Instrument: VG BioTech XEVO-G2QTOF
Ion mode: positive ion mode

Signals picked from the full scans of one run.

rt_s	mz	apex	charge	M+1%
356	186.957	7.7e2	-	-
356	182.985	4.2e2	-	-
359	110.021	3.8e2	-	-
360	128.950	5.2e2	-	-
360	169.974	4.8e2	-	-
360	130.968	4.8e2	-	-
361	139.990	4.6e2	-	-
361	110.020	5.5e2	-	-
362	182.987	4.6e2	-	-
362	112.018	3.5e2	-	-
363	139.989	3.4e2	-	-
363	169.981	3.5e2	-	-
364	182.984	4.2e2	-	-
364	111.020	8.5e2	-	-
365	130.967	5.8e2	-	-
365	154.990	5.2e2	-	-
365	112.018	3.2e2	-	-
366	182.987	5.7e2	-	-
366	169.975	5.8e2	-	-
366	201.048	6.3e2	-	-
366	199.987	3.2e2	-	-
367	139.987	3.6e2	-	-
367	201.046	8.0e2	-	-
367	201.050	5.0e2	-	-
368	182.986	4.2e2	-	-
369	139.111	3.9e2	-	-
369	201.053	3.9e2	-	-
370	186.957	8.5e2	-	-
370	112.018	4.2e2	-	-
370	154.990	4.8e2	-	-
371	186.953	6.6e2	-	-
371	171.990	3.2e2	-	-
371	110.023	3.3e2	-	-
372	182.988	3.2e2	-	-
372	139.988	3.5e2	-	-
373	128.951	4.1e2	-	-
373	169.977	6.8e2	-	-
373	226.182	6.5e2	-	-
373	110.020	6.4e2	-	-
373	182.986	4.5e2	-	-
376	231.050	3.4e2	-	-
376	232.133	5.9e2	-	-
377	182.983	4.8e2	-	-
377	110.021	5.2e2	-	-
378	184.100	3.4e2	-	-
379	139.987	3.6e2	-	-
379	267.185	6.5e2	-	-
379	154.990	4.8e2	-	-
379	182.987	3.7e2	-	-
379	110.018	4.5e2	-	-
379	130.970	4.3e2	-	-
380	185.109	3.8e2	-	-
380	89.508	3.2e2	-	-
381	128.951	4.3e2	-	-
381	139.987	4.2e2	-	-
381	110.020	6.1e2	-	-
384	182.985	4.0e2	-	-
385	220.080	3.4e2	-	-
385	171.149	4.5e2	-	-
385	154.991	4.4e2	-	-
386	130.967	5.4e2	-	-
386	111.022	7.4e2	-	-
387	112.018	4.1e2	-	-
388	110.020	5.1e2	-	-
390	130.965	4.1e2	-	-
390	139.988	3.9e2	-	-
391	182.986	5.6e2	-	-
392	169.977	6.9e2	-	-
392	130.969	4.3e2	-	-
393	110.020	5.8e2	-	-
393	199.179	3.3e2	-	-
394	112.020	4.4e2	-	-
394	182.986	4.6e2	-	-
394	186.953	5.5e2	-	-
395	139.987	3.9e2	-	-
395	112.017	5.6e2	-	-
396	186.956	7.6e2	-	-
396	199.181	5.0e2	-	-
396	110.020	6.6e2	-	-
396	169.974	4.6e2	-	-
396	128.956	3.1e2	-	-
397	182.983	4.0e2	-	-
397	128.950	4.5e2	-	-
397	154.991	4.1e2	-	-
397	182.986	4.1e2	-	-
398	186.960	4.1e2	-	-
398	130.967	5.2e2	-	-
399	169.979	6.8e2	-	-
399	112.018	4.7e2	-	-
399	139.987	3.6e2	-	-
400	154.990	5.1e2	-	-
401	186.957	7.5e2	-	-
402	139.991	3.5e2	-	-
402	110.022	4.3e2	-	-
403	112.016	3.4e2	-	-
403	154.989	6.3e2	-	-
403	130.970	3.2e2	-	-
404	186.957	7.4e2	-	-
404	112.018	4.0e2	-	-
404	182.988	3.6e2	-	-
405	184.074	3.6e2	-	-
405	130.966	5.4e2	-	-
405	184.078	3.7e2	-	-
407	156.993	3.3e2	-	-
408	154.992	4.3e2	-	-
408	317.051	6.4e2	-	-
408	128.951	3.5e2	-	-
408	213.042	3.3e2	-	-
408	109.028	3.8e2	-	-
408	110.020	6.3e2	-	-
408	127.040	5.3e2	-	-
408	130.963	5.0e2	-	-
408	335.064	4.8e2	-	-
409	317.057	3.8e2	-	-
409	127.038	5.3e2	-	-
410	335.061	4.4e2	-	-
410	169.977	6.8e2	-	-
410	317.051	5.2e2	-	-
411	139.989	4.6e2	-	-
411	110.020	6.7e2	-	-
411	128.952	4.5e2	-	-
411	181.121	5.3e2	-	-
412	111.022	7.6e2	-	-
412	154.990	6.1e2	-	-
413	181.122	4.5e2	-	-
413	169.978	5.0e2	-	-
414	112.021	3.3e2	-	-
415	175.147	3.2e2	-	-
416	139.987	3.8e2	-	-
417	198.185	3.4e2	-	-
417	169.977	5.8e2	-	-
417	193.160	4.4e2	-	-
418	141.957	3.3e2	-	-
418	186.956	6.9e2	-	-
419	193.159	3.8e2	-	-
419	182.985	3.8e2	-	-
419	175.147	6.0e2	-	-
419	184.985	3.2e2	-	-
420	154.991	4.2e2	-	-
420	169.978	4.3e2	-	-
420	182.982	4.0e2	-	-
420	228.196	5.0e2	-	-
420	193.154	4.0e2	1	19
421	130.967	3.7e2	-	-
421	112.018	4.8e2	-	-
422	128.950	3.9e2	-	-
422	182.984	3.5e2	-	-
422	181.122	4.0e2	-	-
422	169.979	4.5e2	-	-
423	676.269	4.0e2	-	-
423	139.985	3.2e2	-	-
423	181.122	6.6e2	-	-
423	110.018	3.9e2	-	-
424	169.976	5.2e2	-	-
424	181.124	5.7e2	-	-
424	181.119	6.1e2	-	-
424	186.956	7.3e2	-	-
424	170.102	4.2e2	-	-
425	128.949	3.2e2	-	-
425	112.017	5.4e2	-	-
425	170.099	4.0e2	-	-
426	154.992	4.1e2	-	-
426	139.988	4.3e2	-	-
426	186.957	6.8e2	-	-
426	110.021	6.1e2	-	-
426	169.979	4.5e2	-	-
427	128.950	4.4e2	-	-
427	158.155	6.1e2	-	-
427	184.984	4.4e2	-	-
428	182.986	3.8e2	-	-
428	169.977	5.1e2	-	-
428	141.957	3.2e2	-	-
428	112.018	4.8e2	-	-
429	169.981	3.8e2	-	-
429	154.989	5.5e2	-	-
430	186.956	6.7e2	-	-
431	112.018	4.8e2	-	-
431	128.949	3.4e2	-	-
431	223.064	5.7e2	-	-
431	139.987	3.5e2	-	-
432	110.020	7.0e2	-	-
432	139.989	5.0e2	-	-
432	112.018	5.4e2	-	-
432	158.964	8.3e2	-	-
433	128.953	3.3e2	-	-
433	90.509	3.5e2	-	-
434	226.200	5.5e2	-	-
434	130.967	3.7e2	-	-
434	184.985	3.3e2	-	-
434	139.988	4.6e2	-	-
434	317.048	3.7e2	-	-
435	226.196	3.3e2	-	-
435	154.993	3.5e2	-	-
436	242.286	8.6e2	-	-
436	112.019	5.3e2	-	-
436	225.194	6.6e2	-	-
436	139.988	5.0e2	-	-
438	169.978	5.8e2	1	11
439	242.286	8.9e2	-	-
439	154.990	4.2e2	-	-
439	182.988	3.3e2	-	-
440	242.291	4.4e2	-	-
440	242.283	5.8e2	1	28
440	130.969	3.8e2	-	-
441	154.988	4.0e2	-	-
442	154.989	3.4e2	-	-
442	139.992	3.8e2	-	-
442	139.984	3.6e2	-	-
443	154.993	3.6e2	-	-
445	128.951	3.5e2	-	-
445	182.987	3.3e2	-	-
445	130.966	3.9e2	-	-
446	186.957	5.6e2	-	-
446	139.990	5.0e2	-	-
447	186.952	3.6e2	-	-
447	154.991	3.2e2	-	-
447	130.965	3.7e2	-	-
448	110.020	6.7e2	-	-
448	230.249	3.7e2	-	-
449	186.959	5.0e2	-	-
449	139.989	4.1e2	-	-
449	182.987	3.3e2	-	-
449	112.018	5.9e2	-	-
451	186.956	5.4e2	-	-
452	110.020	5.5e2	-	-
452	154.990	3.9e2	-	-
453	139.989	4.5e2	-	-
454	169.978	4.3e2	-	-
454	172.169	3.6e2	-	-
455	154.989	4.6e2	-	-
456	172.173	3.4e2	-	-
456	130.968	4.2e2	-	-
456	139.987	4.4e2	-	-
457	112.017	6.9e2	-	-
457	154.990	3.3e2	-	-
457	177.055	6.0e2	-	-
458	110.020	5.4e2	-	-
458	139.988	4.7e2	-	-
458	186.956	6.3e2	-	-
459	316.285	8.9e2	-	-
459	110.020	5.8e2	-	-
459	184.986	3.3e2	-	-
460	112.016	3.9e2	-	-
460	149.020	4.3e2	-	-
460	313.273	4.6e2	-	-
461	186.960	5.3e2	-	-
462	154.989	4.1e2	-	-
462	186.959	3.8e2	-	-
462	316.282	6.2e2	-	-
463	90.506	3.8e2	-	-
463	234.191	3.4e2	-	-
463	130.966	3.3e2	-	-
464	277.180	5.1e2	-	-
464	110.024	3.6e2	-	-
464	169.976	4.7e2	-	-
464	277.185	3.3e2	-	-
465	184.987	3.3e2	-	-
465	112.020	5.7e2	-	-
465	210.063	6.9e2	-	-
466	110.019	6.4e2	-	-
468	186.959	4.9e2	-	-
469	210.065	4.1e2	-	-
469	156.991	3.4e2	-	-
469	154.991	3.7e2	-	-
469	110.021	3.5e2	-	-
470	141.984	3.2e2	-	-
471	158.961	9.0e2	-	-
471	184.985	3.6e2	-	-
471	186.955	4.4e2	-	-
472	186.954	3.1e2	-	-
472	186.958	3.8e2	-	-
473	184.983	3.2e2	-	-
473	158.964	6.9e2	1	16
473	186.958	4.2e2	-	-
474	169.976	4.2e2	-	-
474	199.182	3.4e2	-	-
474	156.990	3.4e2	-	-
474	186.955	4.7e2	-	-
475	169.978	3.1e2	-	-
475	128.951	3.4e2	-	-
475	184.982	3.4e2	-	-
476	186.958	5.0e2	-	-
476	112.018	6.6e2	-	-
476	182.986	3.3e2	-	-
478	318.299	5.6e2	-	-
479	182.984	3.6e2	-	-
479	318.310	4.2e2	-	-
479	110.020	5.8e2	-	-
479	186.957	3.9e2	-	-
480	158.961	9.2e2	-	-
480	182.988	3.3e2	-	-
480	154.989	4.3e2	-	-
480	90.507	3.2e2	-	-
481	169.978	3.4e2	-	-
482	182.988	3.6e2	-	-
483	169.978	3.9e2	-	-
483	186.957	4.2e2	-	-
485	154.992	3.3e2	-	-
485	139.989	6.3e2	-	-
486	186.952	3.5e2	-	-
486	184.984	5.8e2	-	-
486	194.123	3.3e2	-	-
486	139.990	5.3e2	-	-
487	154.989	4.6e2	-	-
487	169.981	3.5e2	-	-
487	169.979	4.0e2	-	-
487	194.120	3.9e2	-	-
489	154.990	4.1e2	-	-
489	186.956	4.5e2	1	19
490	182.984	3.3e2	-	-
490	169.976	4.7e2	-	-
490	156.988	3.2e2	-	-
491	184.986	3.4e2	-	-
491	139.987	5.0e2	-	-
492	184.984	4.8e2	-	-
492	169.978	3.4e2	-	-
493	110.018	4.4e2	-	-
493	186.955	3.6e2	-	-
494	182.986	3.6e2	-	-
495	184.985	3.8e2	-	-
495	186.957	4.7e2	-	-
496	139.990	5.3e2	-	-
497	169.978	3.3e2	-	-
497	112.018	8.6e2	-	-
497	90.507	3.2e2	-	-
497	184.986	4.0e2	-	-
497	154.990	3.2e2	-	-
497	182.986	3.8e2	-	-
498	169.976	4.8e2	-	-
498	186.957	4.2e2	-	-
501	186.955	3.7e2	-	-
501	90.507	3.3e2	-	-
501	387.198	3.5e2	-	-
501	184.984	3.9e2	-	-
501	110.020	4.6e2	-	-
502	139.988	5.9e2	-	-
502	141.981	3.2e2	-	-
502	158.961	7.8e2	-	-
503	169.975	3.4e2	-	-
503	139.990	4.2e2	-	-
504	186.960	3.2e2	-	-
505	184.985	3.9e2	-	-
506	184.988	3.6e2	-	-
507	186.958	3.4e2	-	-
507	184.984	4.6e2	-	-
507	110.020	4.2e2	-	-
508	141.984	3.7e2	-	-
509	353.273	3.4e2	-	-
509	186.958	4.8e2	-	-
510	184.986	3.6e2	-	-
510	186.956	4.2e2	-	-
510	353.267	6.6e2	-	-
511	353.271	7.7e2	-	-
511	353.255	3.5e2	-	-
511	110.020	5.2e2	-	-
512	353.275	5.2e2	-	-
512	186.959	3.7e2	-	-
512	169.978	3.3e2	-	-
512	353.268	6.3e2	-	-
513	111.115	3.3e2	-	-
514	353.267	5.0e2	-	-
514	184.987	3.6e2	-	-
514	186.956	4.0e2	-	-
515	139.989	6.1e2	-	-
516	364.320	3.3e2	-	-
516	158.962	5.7e2	-	-
517	186.958	3.5e2	-	-
519	184.984	3.2e2	-	-
519	110.018	3.5e2	-	-
519	186.956	3.4e2	-	-
520	184.986	3.9e2	-	-
521	90.508	4.1e2	-	-
521	186.955	3.3e2	-	-
521	139.988	6.4e2	-	-
522	184.982	4.0e2	-	-
522	213.150	4.2e2	-	-
522	353.275	3.6e2	-	-
522	181.121	9.3e2	-	-
523	158.961	5.6e2	-	-
524	170.096	9.0e2	1	20
525	353.267	6.1e2	-	-
525	158.964	6.1e2	-	-
525	169.982	3.2e2	-	-
525	213.150	3.8e2	-	-
525	141.985	3.2e2	-	-
526	184.986	5.4e2	-	-
526	275.199	4.0e2	-	-
526	275.207	3.7e2	-	-
527	353.274	3.6e2	-	-
528	110.020	5.0e2	-	-
529	518.337	3.2e2	-	-
529	90.508	3.1e2	-	-
530	141.983	3.7e2	-	-
530	518.323	7.4e2	-	-
530	275.201	3.3e2	-	-
532	184.988	4.8e2	-	-
532	111.521	3.5e2	-	-
532	90.506	3.9e2	-	-
532	184.987	3.8e2	-	-
532	518.315	3.6e2	-	-
